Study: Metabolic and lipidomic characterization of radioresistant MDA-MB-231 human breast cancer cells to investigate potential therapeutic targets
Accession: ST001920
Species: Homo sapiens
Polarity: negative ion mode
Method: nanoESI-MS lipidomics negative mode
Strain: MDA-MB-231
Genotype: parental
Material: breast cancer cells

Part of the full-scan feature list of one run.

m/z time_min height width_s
615.2 1.30 3.1e3 5
837.6 1.30 3.0e3 7
750.5 1.30 2.7e3 7
596.2 1.31 5.4e3 5
510.1 1.31 3.0e3 4
783.5 1.31 2.7e3 3
817.5 1.31 2.3e3 2
616.0 1.31 5.7e3 7
835.7 1.31 4.9e3 2
784.1 1.31 4.5e3 7
1067.5 1.31 3.4e3 16
775.6 1.31 3.1e3 6
776.8 1.31 3.1e3 1
1063.9 1.31 2.6e3 1
1069.0 1.31 2.4e3 6
592.2 1.31 4.4e3 3
632.6 1.31 3.2e3 3
1088.5 1.31 2.8e3 3
619.0 1.31 2.6e3 6
802.6 1.31 2.4e3 1
623.0 1.31 2.4e3 12
785.0 1.31 5.1e3 6
611.9 1.31 4.6e3 6
560.0 1.31 4.6e3 8
557.2 1.31 4.6e3 4
810.6 1.31 3.5e3 5
864.6 1.31 3.4e3 3
622.4 1.31 2.4e3 3
1060.9 1.31 2.4e3 8
511.1 1.31 5.4e3 4
614.0 1.31 3.5e3 8
812.3 1.31 2.7e3 2
626.2 1.31 2.4e3 5
836.5 1.32 4.6e3 7
595.6 1.32 3.7e3 1
581.9 1.32 3.3e3 2
615.1 1.32 3.1e3 6
533.1 1.32 3.1e3 8
508.7 1.32 5.5e3 3
790.4 1.32 5.0e3 9
776.6 1.32 3.9e3 6
560.5 1.32 3.9e3 1
508.3 1.32 3.1e3 3
819.4 1.32 3.1e3 8
1039.8 1.32 2.8e3 4
831.0 1.32 2.6e3 11
722.6 1.32 2.4e3 2
539.3 1.32 5.1e3 1
758.6 1.32 4.0e3 2
618.4 1.32 3.5e3 1
883.6 1.32 3.2e3 6
716.6 1.32 3.1e3 2
583.6 1.32 5.9e3 3
511.4 1.32 5.0e3 3
1065.6 1.32 3.6e3 6
617.0 1.32 3.5e3 8
745.6 1.32 2.8e3 4
773.5 1.32 2.4e3 1
808.9 1.32 5.2e3 12
746.7 1.32 2.4e3 1
550.2 1.33 3.8e3 13
846.5 1.33 2.4e3 5
886.6 1.33 6.1e3 6
568.1 1.33 5.9e3 4
616.3 1.33 4.7e3 1
889.7 1.33 3.7e3 2
746.6 1.33 3.1e3 3
607.4 1.33 3.0e3 2
838.4 1.33 2.6e3 15
577.1 1.33 2.5e3 8
588.0 1.33 5.4e3 7
835.2 1.33 4.2e3 1
861.6 1.33 4.1e3 9
591.2 1.33 4.0e3 2
792.6 1.33 3.1e3 1
1038.9 1.33 2.7e3 6
807.3 1.33 5.9e3 3
567.4 1.33 4.2e3 2
748.8 1.33 3.6e3 2
590.1 1.33 3.6e3 6
775.6 1.33 3.3e3 4
816.5 1.33 3.0e3 9
812.5 1.33 2.5e3 5
845.4 1.33 2.4e3 8
720.6 1.33 2.4e3 7
624.2 1.33 2.4e3 7
840.5 1.33 2.4e3 3
834.6 1.34 3.9e3 2
633.4 1.34 2.9e3 6
581.4 1.34 2.9e3 3
600.1 1.34 2.8e3 10
1088.6 1.34 2.6e3 3
578.0 1.34 4.9e3 6
581.7 1.34 3.0e3 9
750.7 1.34 2.9e3 3
626.1 1.34 2.6e3 10
716.6 1.34 2.5e3 3
764.5 1.34 2.5e3 6
619.1 1.34 2.4e3 2
1015.4 1.34 2.4e3 2
805.6 1.34 4.7e3 7
1039.5 1.34 3.3e3 6
773.6 1.34 3.3e3 3
1042.4 1.34 3.0e3 11
618.0 1.34 2.9e3 9
804.7 1.34 2.6e3 6
634.8 1.34 2.5e3 1
649.0 1.34 2.4e3 11
612.2 1.34 4.5e3 7
886.3 1.34 4.3e3 2
864.6 1.34 3.9e3 2
632.6 1.34 3.3e3 5
778.5 1.34 2.9e3 1
533.4 1.34 2.8e3 8
1068.7 1.34 2.7e3 5
642.1 1.34 2.6e3 4
913.6 1.34 2.6e3 6
718.5 1.34 5.1e3 4
1067.1 1.34 3.2e3 3
1062.6 1.34 2.7e3 9
539.1 1.35 6.0e3 5
718.6 1.35 5.8e3 4
577.9 1.35 4.4e3 1
791.4 1.35 3.3e3 6
1039.5 1.35 3.0e3 3
1035.8 1.35 2.4e3 6
802.4 1.35 2.4e3 5
551.1 1.35 4.0e3 6
1040.4 1.35 3.7e3 4
1063.5 1.35 2.9e3 7
777.5 1.35 2.7e3 3
872.5 1.35 2.4e3 8
1012.4 1.35 2.4e3 3
607.8 1.35 4.8e3 4
818.1 1.35 3.8e3 2
632.8 1.35 3.6e3 12
792.5 1.35 3.0e3 4
766.6 1.35 2.6e3 7
759.2 1.35 4.7e3 4
567.0 1.35 4.6e3 8
540.1 1.35 3.5e3 8
632.1 1.35 3.4e3 10
1066.1 1.35 2.6e3 5
863.6 1.35 6.4e3 10
596.2 1.35 5.3e3 4
592.2 1.35 4.3e3 6
758.0 1.35 4.1e3 2
831.0 1.35 2.5e3 10
549.4 1.35 2.4e3 1
721.5 1.35 2.3e3 6
790.4 1.36 5.4e3 6
1066.6 1.36 4.2e3 10
576.1 1.36 3.7e3 7
805.4 1.36 3.4e3 2
512.1 1.36 2.6e3 9
538.2 1.36 6.2e3 18
833.5 1.36 4.6e3 5
808.8 1.36 4.6e3 3
888.8 1.36 3.4e3 1
846.5 1.36 2.3e3 4
830.6 1.36 2.3e3 13
1069.5 1.36 2.7e3 4
634.6 1.36 2.5e3 7
568.2 1.36 5.4e3 7
1063.9 1.36 3.2e3 4
832.1 1.36 3.0e3 2
640.2 1.36 2.8e3 5
819.7 1.36 2.8e3 1
596.2 1.37 5.6e3 6
784.1 1.37 4.6e3 5
809.1 1.37 4.5e3 7
762.2 1.37 3.2e3 13
636.8 1.37 2.6e3 4
789.6 1.37 6.2e3 3
805.6 1.37 4.4e3 6
567.8 1.37 4.0e3 3
791.4 1.37 3.5e3 6
719.5 1.37 3.4e3 11
838.6 1.37 2.6e3 9
732.3 1.37 2.5e3 14
634.1 1.37 2.4e3 8
560.1 1.37 6.2e3 24
818.4 1.37 5.6e3 6
582.5 1.37 4.8e3 1
607.8 1.37 4.5e3 1
507.1 1.37 3.2e3 16
746.6 1.37 2.8e3 4
787.8 1.37 6.2e3 1
747.4 1.37 4.6e3 1
618.0 1.37 3.4e3 16
844.4 1.37 2.9e3 12
585.7 1.37 6.3e3 1
552.3 1.37 3.5e3 9
775.6 1.37 3.2e3 4
631.7 1.37 2.9e3 3
600.1 1.37 2.6e3 10
816.5 1.37 2.6e3 4
610.0 1.38 6.3e3 17
560.6 1.38 5.6e3 1
748.6 1.38 5.6e3 4
